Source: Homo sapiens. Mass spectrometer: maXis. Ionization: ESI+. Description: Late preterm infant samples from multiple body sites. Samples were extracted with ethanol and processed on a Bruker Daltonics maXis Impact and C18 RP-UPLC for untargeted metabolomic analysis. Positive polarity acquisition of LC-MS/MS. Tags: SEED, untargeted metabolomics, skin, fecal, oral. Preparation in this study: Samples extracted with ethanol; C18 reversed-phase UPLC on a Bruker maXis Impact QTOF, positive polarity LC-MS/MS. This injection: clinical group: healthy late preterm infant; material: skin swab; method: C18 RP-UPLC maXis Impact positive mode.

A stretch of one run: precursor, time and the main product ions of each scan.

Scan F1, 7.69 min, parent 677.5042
337.117 <257> 338.121 <36> 365.149 <505> 366.153 <80> 675.477 <22> 677.503 <999>

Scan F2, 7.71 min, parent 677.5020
337.117 <179> 338.119 <36> 365.149 <312> 366.152 <74> 675.459 <18> 677.503 <999>

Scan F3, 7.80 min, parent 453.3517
133.090 <75> 135.121 <47> 147.123 <42> 149.136 <46> 163.116 <80> 175.115 <42> 177.121 <42> 205.169 <168> 215.152 <82> 229.166 <93> 233.160 <133> 247.181 <68> 279.239 <44> 395.216 <51> 425.353 <55> 435.341 <77> 436.341 <56> 439.336 <46> 451.281 <999> 453.349 <315>

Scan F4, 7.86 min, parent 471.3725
133.108 <25> 173.137 <24> 285.074 <26> 383.344 <55> 425.359 <34> 453.350 <128> 454.354 <28> 469.368 <50> 471.378 <999>

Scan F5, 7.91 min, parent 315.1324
105.036 <365> 149.064 <999> 150.066 <110>

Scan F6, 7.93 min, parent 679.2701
337.115 <476> 338.120 <104> 365.147 <999> 366.151 <189> 367.154 <30> 677.503 <512>

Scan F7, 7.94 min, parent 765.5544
337.115 <64> 338.119 <17> 449.316 <522> 450.322 <164> 451.284 <88> 452.282 <22> 763.509 <22> 765.555 <999>

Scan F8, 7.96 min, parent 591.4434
411.375 <999> 412.379 <328> 413.384 <70> 429.389 <38> 589.446 <753> 591.449 <57>

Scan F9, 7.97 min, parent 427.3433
109.104 <497> 147.122 <409> 286.242 <424> 311.245 <468> 340.291 <697> 381.328 <999> 382.330 <594> 411.337 <370> 425.359 <370>

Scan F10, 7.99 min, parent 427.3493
149.140 <76> 155.091 <55> 159.123 <67> 191.184 <56> 199.151 <100> 201.137 <57> 203.149 <85> 339.278 <67> 340.283 <86> 381.332 <113> 382.330 <110> 409.344 <55> 425.363 <55> 427.349 <999>

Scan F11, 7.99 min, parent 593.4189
411.375 <631> 412.378 <191> 589.444 <75> 590.450 <999> 591.339 <43> 591.376 <60> 591.452 <266> 593.420 <783>

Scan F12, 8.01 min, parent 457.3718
121.103 <39> 133.103 <30> 135.119 <31> 161.133 <29> 173.138 <40> 175.155 <46> 185.138 <25> 187.152 <36> 215.151 <28> 259.214 <32> 403.342 <33> 421.357 <396> 422.364 <117> 437.356 <150> 438.360 <46> 439.368 <141> 440.372 <37> 455.367 <818> 457.365 <999>

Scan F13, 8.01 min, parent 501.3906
165.099 <17> 433.189 <20> 451.221 <21> 499.380 <47> 501.391 <999>

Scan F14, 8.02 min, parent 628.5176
89.063 <341> 133.090 <999> 177.106 <344> 333.179 <299> 611.504 <501> 625.052 <417> 625.395 <318> 626.408 <379>

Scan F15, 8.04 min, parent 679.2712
337.116 <497> 338.120 <91> 365.147 <999> 366.150 <247> 677.499 <391>

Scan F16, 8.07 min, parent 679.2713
337.115 <451> 338.120 <136> 365.147 <999> 366.151 <216> 677.500 <340>

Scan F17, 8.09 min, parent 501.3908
415.194 <7> 499.349 <10> 501.391 <999>

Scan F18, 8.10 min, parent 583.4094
313.281 <36> 483.380 <61> 581.307 <32> 581.436 <49> 583.408 <999>

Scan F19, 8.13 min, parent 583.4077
133.089 <34> 177.116 <27> 183.062 <26> 267.168 <39> 483.381 <29> 580.371 <39> 581.305 <26> 581.401 <64> 583.408 <999>

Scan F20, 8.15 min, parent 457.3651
109.102 <20> 123.117 <18> 133.102 <28> 135.120 <17> 145.105 <17> 161.135 <24> 421.354 <82> 422.360 <38> 437.356 <84> 438.357 <30> 439.370 <49> 455.366 <276> 457.364 <999>

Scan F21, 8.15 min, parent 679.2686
337.115 <508> 338.118 <113> 365.146 <999> 366.150 <269> 677.442 <35> 677.493 <87>

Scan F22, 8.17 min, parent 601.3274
177.033 <27> 179.073 <126> 241.033 <17> 259.041 <143> 315.106 <360> 316.107 <49> 371.131 <14> 427.198 <13> 443.192 <30> 445.205 <22> 471.189 <104> 472.189 <30> 499.257 <93> 500.262 <32> 501.273 <34> 502.272 <13> 527.250 <142> 528.255 <39> 545.263 <177> 546.265 <37> 599.414 <15> 601.327 <999>

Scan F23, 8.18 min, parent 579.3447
152.999 <55> 162.985 <64> 180.995 <404> 199.006 <78> 216.997 <89> 219.011 <69> 235.007 <334> 237.059 <90> 244.992 <216> 263.002 <999> 264.006 <94> 281.012 <36> 291.071 <37> 293.126 <39> 319.066 <124> 337.077 <36> 375.130 <43> 393.143 <57> 449.207 <74>

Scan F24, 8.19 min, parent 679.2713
337.114 <437> 338.119 <109> 365.146 <999> 366.151 <239> 367.156 <34> 677.450 <60> 677.497 <43>

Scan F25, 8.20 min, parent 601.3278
177.035 <36> 179.073 <113> 180.077 <17> 197.082 <14> 241.032 <15> 259.041 <123> 315.105 <382> 316.109 <48> 371.134 <15> 443.192 <37> 445.210 <17> 471.190 <92> 472.190 <25> 489.200 <14> 499.258 <102> 500.261 <22> 501.271 <47> 527.252 <172> 528.256 <44> 545.264 <142> 546.268 <45> 601.327 <999>

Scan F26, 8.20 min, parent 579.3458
152.998 <83> 162.983 <62> 180.994 <435> 199.006 <108> 216.996 <59> 219.012 <87> 235.006 <321> 237.058 <84> 244.991 <222> 263.003 <999> 264.006 <92> 281.013 <39> 291.073 <39> 293.122 <36> 319.067 <157> 337.078 <33> 375.131 <55> 393.141 <51> 449.206 <72>

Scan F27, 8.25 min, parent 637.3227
147.121 <63> 239.053 <43> 337.033 <270> 338.039 <34> 393.097 <366> 394.102 <71> 469.131 <49> 525.195 <318> 526.200 <107> 581.259 <999> 582.262 <363> 583.262 <60> 637.322 <405>

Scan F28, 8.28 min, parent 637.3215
147.120 <60> 337.033 <196> 338.036 <33> 393.098 <350> 394.100 <81> 469.132 <49> 525.195 <334> 526.199 <89> 581.258 <999> 582.261 <345> 583.265 <70> 637.323 <353>

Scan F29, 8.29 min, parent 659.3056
656.451 <46> 657.472 <195> 659.302 <999>

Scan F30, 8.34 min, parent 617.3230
179.073 <110> 259.037 <80> 269.142 <196> 315.104 <329> 316.107 <81> 317.184 <89> 331.103 <68> 337.115 <59> 389.183 <136> 393.983 <82> 413.984 <110> 455.999 <77> 476.004 <115> 478.001 <133> 540.019 <520> 543.242 <81> 558.030 <173> 561.254 <84> 613.939 <101> 614.440 <62> 615.440 <115> 617.320 <999>

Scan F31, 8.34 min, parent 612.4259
233.174 <23> 259.039 <32> 269.147 <33> 315.108 <48> 317.183 <80> 337.117 <36> 543.248 <31> 561.251 <33> 609.362 <53> 609.420 <54> 610.355 <34> 610.421 <34> 612.430 <999>

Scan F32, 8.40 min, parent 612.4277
203.029 <38> 315.101 <49> 317.183 <70> 451.290 <41> 457.279 <32> 459.290 <63> 505.294 <61> 507.313 <31> 508.287 <39> 609.330 <46> 609.438 <55> 612.428 <999>

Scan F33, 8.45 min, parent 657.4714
338.118 <23> 655.414 <14> 655.481 <33> 657.469 <999>

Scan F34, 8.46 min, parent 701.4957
337.108 <74> 365.145 <91> 699.462 <64> 699.488 <100> 701.499 <999>

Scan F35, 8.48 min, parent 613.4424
317.182 <52> 337.117 <41> 459.294 <17> 507.299 <17> 611.421 <278> 611.923 <207> 613.443 <999>

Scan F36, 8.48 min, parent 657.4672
227.136 <49> 337.118 <58> 338.114 <72> 339.122 <57> 340.129 <49> 365.139 <38> 655.438 <50> 655.478 <48> 657.469 <999>

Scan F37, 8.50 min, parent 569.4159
368.365 <57> 567.398 <50> 569.414 <999>

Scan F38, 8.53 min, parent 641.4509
117.094 <27> 325.207 <40> 337.117 <34> 638.390 <26> 638.455 <21> 639.439 <35> 641.450 <999>

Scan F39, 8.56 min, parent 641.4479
117.094 <17> 157.126 <20> 255.165 <15> 305.171 <27> 337.110 <46> 389.260 <15> 638.410 <27> 638.471 <16> 639.425 <29> 639.469 <27> 641.448 <999>

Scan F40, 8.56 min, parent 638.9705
117.092 <649> 255.162 <649> 305.166 <718> 325.211 <743> 337.109 <700> 338.118 <743> 635.437 <637> 637.372 <531> 637.452 <999>

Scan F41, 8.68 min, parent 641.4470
305.167 <56> 325.209 <108> 337.113 <87> 639.433 <99> 641.445 <999>

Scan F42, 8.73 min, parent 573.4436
261.111 <61> 337.111 <108> 365.153 <37> 571.431 <89> 573.445 <999>

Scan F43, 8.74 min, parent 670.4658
175.140 <17> 447.310 <18> 667.415 <50> 667.526 <77> 668.428 <25> 668.533 <17> 670.467 <999>

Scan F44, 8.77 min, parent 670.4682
227.134 <13> 447.307 <13> 667.414 <38> 667.500 <28> 667.958 <17> 668.435 <21> 668.531 <30> 670.467 <999>

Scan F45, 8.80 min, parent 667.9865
337.114 <546> 505.348 <784> 664.490 <956> 665.461 <999>

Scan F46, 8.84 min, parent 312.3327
88.076 <105> 105.034 <123> 149.061 <284> 310.324 <26> 312.332 <999>

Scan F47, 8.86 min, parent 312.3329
88.075 <119> 105.036 <133> 115.965 <72> 116.977 <95> 118.969 <81> 121.099 <54> 135.084 <179> 139.990 <71> 149.061 <616> 150.062 <74> 312.330 <999>

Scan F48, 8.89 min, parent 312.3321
105.035 <274> 116.974 <101> 118.968 <54> 135.082 <208> 139.983 <58> 145.102 <54> 149.063 <960> 312.332 <999>

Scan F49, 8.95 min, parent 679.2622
108.086 <45> 175.135 <30> 337.111 <406> 338.113 <83> 365.143 <999> 366.146 <208> 367.149 <43>

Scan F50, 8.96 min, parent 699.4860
117.094 <21> 175.133 <10> 233.179 <11> 337.109 <14> 384.337 <11> 385.327 <10> 389.259 <9> 447.300 <14> 505.341 <22> 679.474 <11> 697.474 <11> 699.488 <999>

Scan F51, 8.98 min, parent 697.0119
157.102 <485> 175.137 <765> 186.127 <639> 233.179 <491> 337.111 <611> 447.303 <691> 505.339 <611> 563.383 <588> 693.473 <537> 694.472 <657> 695.480 <999>

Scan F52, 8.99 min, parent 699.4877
117.093 <14> 186.129 <10> 215.146 <12> 313.204 <10> 371.255 <11> 384.342 <10> 389.262 <13> 401.248 <14> 447.302 <20> 563.388 <16> 665.614 <11> 697.463 <13> 699.487 <999>

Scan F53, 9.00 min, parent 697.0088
117.094 <328> 175.135 <299> 337.108 <498> 384.332 <803> 389.261 <453> 401.361 <324> 447.300 <312> 505.338 <370> 665.626 <363> 679.474 <318> 693.464 <999> 694.467 <957> 695.491 <302>

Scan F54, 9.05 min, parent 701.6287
105.070 <39> 117.073 <37> 145.101 <34> 355.307 <96> 365.140 <37> 384.333 <999> 385.338 <275> 386.343 <46> 401.358 <450> 402.363 <132> 665.609 <376> 666.612 <183> 667.626 <32> 698.479 <290> 698.979 <288> 699.486 <953> 699.986 <614>

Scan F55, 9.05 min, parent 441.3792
109.102 <31> 137.136 <48> 147.117 <39> 149.099 <70> 161.135 <32> 163.114 <37> 175.153 <50> 189.169 <62> 191.182 <43> 233.197 <32> 287.240 <60> 301.219 <47> 421.350 <30> 423.367 <31> 439.364 <999> 441.379 <261>

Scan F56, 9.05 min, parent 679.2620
337.110 <543> 338.112 <123> 365.143 <999> 366.147 <270> 367.148 <38> 381.392 <61> 645.638 <73> 646.649 <31> 677.462 <45>

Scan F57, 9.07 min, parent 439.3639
95.086 <27> 107.085 <28> 109.101 <26> 119.087 <32> 121.104 <29> 123.083 <27> 123.122 <25> 133.101 <44> 135.119 <30> 147.116 <37> 149.098 <49> 149.134 <39> 151.116 <39> 163.152 <36> 189.166 <40> 233.157 <48> 233.195 <42> 287.246 <68> 301.223 <48> 315.236 <29> 421.357 <58> 439.366 <999>

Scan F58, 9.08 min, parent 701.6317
105.072 <48> 131.088 <42> 337.118 <37> 355.305 <56> 365.145 <118> 384.334 <816> 385.335 <250> 386.340 <60> 401.359 <358> 402.362 <157> 403.374 <30> 665.607 <283> 666.613 <118> 667.608 <36> 698.480 <444> 698.980 <336> 699.487 <999> 699.987 <634>

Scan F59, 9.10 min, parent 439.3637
109.102 <75> 135.117 <53> 137.136 <103> 145.104 <66> 147.118 <112> 149.100 <111> 177.168 <56> 203.186 <51> 207.179 <47> 233.194 <72> 255.217 <52> 287.240 <82> 301.227 <55> 437.348 <66> 439.365 <999>

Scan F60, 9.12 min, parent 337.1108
256.274 <59> 298.316 <188> 335.190 <55> 337.111 <999>
